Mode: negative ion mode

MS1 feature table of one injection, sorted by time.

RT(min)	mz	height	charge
15.49	222.850	1.6e1	-
15.51	118.924	3.1e1	-
15.51	176.852	2.4e1	-
15.51	167.872	1.8e1	-
15.51	244.813	1.2e1	-
15.51	316.780	1.0e1	-
15.53	190.879	1.9e1	-
15.53	278.981	1.1e1	-
15.53	123.900	9.1e0	-
15.54	322.776	2.0e1	-
15.54	196.892	1.8e1	-
15.54	425.083	1.2e1	-
15.56	239.862	2.4e1	-
15.56	474.148	1.5e1	-
15.56	326.173	7.1e0	-
15.58	714.174	3.3e1	-
15.58	146.893	2.7e1	-
15.59	234.810	1.6e1	-
15.59	1002.249	1.3e1	-
15.61	256.816	1.6e1	-
15.61	573.071	1.2e1	-
15.63	485.275	3.0e1	-
15.63	118.921	2.9e1	-
15.63	320.771	1.3e1	-
15.63	158.930	1.2e1	-
15.63	125.924	1.1e1	-
15.63	102.961	8.0e0	-
15.64	199.843	2.5e1	-
15.64	169.873	2.3e1	-
15.64	638.128	9.1e0	-
15.66	102.930	1.7e1	-
15.66	243.805	9.9e0	-
15.68	259.813	1.5e1	-
15.70	805.178	1.5e1	-
15.70	140.892	1.5e1	-
15.70	132.915	1.3e1	-
15.70	471.142	1.2e1	-
15.71	198.893	2.0e1	-
15.71	575.076	1.5e1	-
15.71	789.162	1.2e1	-
15.73	577.062	1.9e1	-
15.73	264.811	1.1e1	-
15.75	359.145	1.4e1	-
15.75	278.977	1.4e1	-
15.75	116.185	1.2e1	-
15.75	158.933	1.2e1	-
15.75	473.147	1.0e1	-
15.76	142.889	1.9e1	-
15.78	240.861	3.6e1	-
15.80	613.367	1.8e1	-
15.80	927.201	1.5e1	-
15.81	216.849	2.4e1	-
15.81	691.517	1.9e1	-
15.81	174.857	1.4e1	-
15.83	264.809	7.1e0	-
15.85	158.886	2.7e1	-
15.85	237.865	2.0e1	-
15.87	926.214	3.6e1	-
15.87	325.172	2.8e1	-
15.87	278.975	1.8e1	-
15.87	239.863	1.7e1	-
15.87	324.782	9.1e0	-
15.87	188.882	8.1e0	-
15.88	238.860	2.3e1	-
15.88	144.920	1.9e1	-
15.88	126.901	1.3e1	-
15.90	425.079	1.3e1	-
15.92	425.348	1.6e1	-
15.92	102.961	5.1e0	-
15.93	178.840	2.7e1	-
15.93	692.518	9.9e0	-
15.95	118.924	3.0e1	-
15.95	176.844	2.1e1	-
15.95	219.973	2.0e1	-
15.97	178.886	1.2e1	-
15.97	355.140	8.2e0	-
15.97	385.710	7.1e0	-
15.98	114.930	2.5e1	-
15.98	116.184	2.0e1	-
15.98	262.807	1.9e1	-
15.98	132.917	1.5e1	-
16.00	169.869	2.4e1	-
16.00	715.154	1.5e1	-
16.00	501.115	1.1e1	-
16.02	161.889	2.7e1	-
16.04	260.810	1.6e1	-
16.04	130.988	1.1e1	-
16.05	102.931	1.5e1	-
16.05	789.178	1.4e1	-
16.05	425.090	1.3e1	-
16.05	805.190	1.1e1	-
16.07	146.890	2.0e1	-
16.09	691.516	2.1e1	-
16.09	125.921	6.4e0	-
16.10	485.267	3.1e1	-
16.10	136.887	2.3e1	-
16.10	140.896	1.2e1	-
16.10	685.455	9.0e0	-
16.12	144.916	2.5e1	-
16.12	245.810	1.2e1	-
16.12	501.129	6.7e0	-
16.14	274.780	8.1e0	-
16.15	162.889	3.3e1	-
16.15	180.837	1.5e1	-
16.15	115.863	1.1e1	-
16.15	655.417	9.1e0	-
16.17	219.977	1.9e1	-
16.17	236.810	1.6e1	-
16.19	637.120	1.5e1	-
16.19	669.471	1.0e1	-
16.21	293.168	2.1e1	-
16.21	136.891	2.0e1	-
16.21	132.921	1.6e1	-
16.21	242.807	1.2e1	-
16.21	241.858	9.1e0	-
16.22	485.282	2.2e1	-
16.22	154.944	8.1e0	-
16.22	160.931	8.1e0	-
16.24	234.811	3.5e1	-
16.24	237.865	1.4e1	-
16.24	143.896	1.0e1	-
16.26	146.895	1.8e1	-
16.26	198.856	1.6e1	-
16.26	457.301	1.1e1	-
16.27	714.168	3.0e1	-
16.27	102.931	2.3e1	-
16.27	169.871	1.8e1	-
16.29	805.190	1.0e1	-
16.29	243.811	9.1e0	-
16.31	116.827	8.1e0	-
16.33	278.976	2.5e1	-
16.33	122.966	2.4e1	-
16.33	425.344	2.3e1	-
16.34	218.821	3.0e1	-
16.34	198.854	1.7e1	-
16.34	481.638	7.1e0	-
16.34	484.652	5.1e0	-
16.34	128.032	5.1e0	-
16.36	178.835	2.5e1	-
16.36	789.194	1.6e1	-
16.36	222.843	1.0e1	-
16.36	806.626	6.1e0	-
16.38	383.692	3.1e1	-
16.38	216.843	2.0e1	-
16.38	114.929	1.8e1	-
16.38	136.891	1.4e1	-
16.39	691.519	2.1e1	-
16.39	144.876	1.8e1	-
16.39	637.128	1.8e1	-
16.39	385.702	1.5e1	-
16.39	202.851	1.5e1	-
16.41	178.842	2.7e1	-
16.41	180.985	1.2e1	-
16.41	169.874	1.1e1	-
16.41	117.627	4.1e0	-
16.43	234.814	3.3e1	-
16.43	715.151	1.4e1	-
16.43	270.775	9.1e0	-
16.43	757.148	6.1e0	-
16.43	100.173	5.3e0	-
16.46	144.917	2.6e1	-
16.48	130.988	9.1e0	-
16.50	485.265	2.1e1	-
16.51	669.444	2.3e1	-
16.51	236.806	1.2e1	-
16.51	126.901	1.1e1	-
16.51	185.857	1.1e1	-
16.51	399.685	9.1e0	-
16.51	299.252	8.1e0	-
16.53	637.137	1.9e1	-
16.53	1003.234	9.1e0	-
16.53	197.848	7.1e0	-
16.55	144.882	2.6e1	-
16.55	681.510	1.5e1	-
16.56	218.817	2.8e1	-
16.56	180.980	8.1e0	-
16.56	339.186	7.7e0	-
16.58	258.974	1.7e1	-
16.58	158.889	1.7e1	-
16.58	234.863	8.1e0	-
16.58	764.581	4.1e0	-
16.60	485.278	2.6e1	-
16.60	806.584	1.5e1	-
16.60	164.888	1.5e1	-
16.60	202.853	1.5e1	-
16.60	1001.232	1.4e1	-
16.61	216.846	1.4e1	-
16.61	236.815	1.0e1	-
16.63	325.175	3.2e1	-
16.63	178.838	2.4e1	-
16.63	169.980	2.1e1	-
16.63	299.764	1.2e1	-
16.63	270.772	1.2e1	-
16.63	645.516	1.2e1	-
16.63	220.819	8.7e0	-
16.63	811.162	7.1e0	-
16.65	383.694	3.0e1	-
16.65	144.921	1.2e1	-
16.65	811.174	8.1e0	-
16.67	144.880	1.8e1	-
